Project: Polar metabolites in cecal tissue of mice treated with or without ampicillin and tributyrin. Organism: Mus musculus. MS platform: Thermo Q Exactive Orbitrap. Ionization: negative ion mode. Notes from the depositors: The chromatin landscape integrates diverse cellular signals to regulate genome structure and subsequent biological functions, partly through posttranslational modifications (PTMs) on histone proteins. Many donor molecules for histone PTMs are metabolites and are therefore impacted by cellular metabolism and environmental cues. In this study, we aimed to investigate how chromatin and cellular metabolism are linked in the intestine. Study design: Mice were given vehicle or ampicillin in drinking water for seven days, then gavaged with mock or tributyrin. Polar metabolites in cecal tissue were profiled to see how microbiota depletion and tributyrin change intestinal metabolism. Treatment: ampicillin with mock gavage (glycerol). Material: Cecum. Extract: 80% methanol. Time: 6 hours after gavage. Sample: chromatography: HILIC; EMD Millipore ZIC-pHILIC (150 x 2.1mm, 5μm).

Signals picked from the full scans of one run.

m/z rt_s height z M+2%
569.220 918 6.4e4 1 -
540.124 918 5.6e4 - -
557.117 918 5.0e4 - -
128.010 919 5.2e5 - -
231.062 919 4.7e5 1 -
96.046 919 3.7e5 1 -
72.995 919 2.1e5 - -
225.007 919 1.7e5 - -
142.015 919 1.2e5 - -
334.126 919 8.3e4 - -
221.067 919 7.7e4 - -
219.051 919 6.7e4 - -
243.018 919 6.1e4 - -
247.094 919 6.0e4 - -
100.041 919 5.7e4 - -
288.054 919 5.6e4 - -
140.036 919 5.0e4 - -
170.997 919 4.9e4 - -
508.112 920 3.7e5 1 -
462.070 920 2.5e5 1 -
453.104 920 1.9e5 - -
586.167 920 1.2e5 - -
461.074 920 7.8e4 - -
480.080 920 6.4e4 1 -
202.036 921 3.3e5 - -
147.043 921 3.2e5 - -
304.115 921 2.1e5 - -
98.025 921 1.5e5 - -
145.051 921 1.5e5 - -
194.997 921 1.2e5 - -
236.023 921 7.9e4 - -
129.056 921 7.3e4 - -
232.083 921 6.8e4 - -
291.083 921 6.8e4 - -
168.028 921 5.6e4 - -
276.018 921 5.1e4 - -
130.999 921 4.9e4 - -
509.040 922 1.9e5 1 4
507.115 922 8.5e4 - -
469.101 922 5.4e4 - -
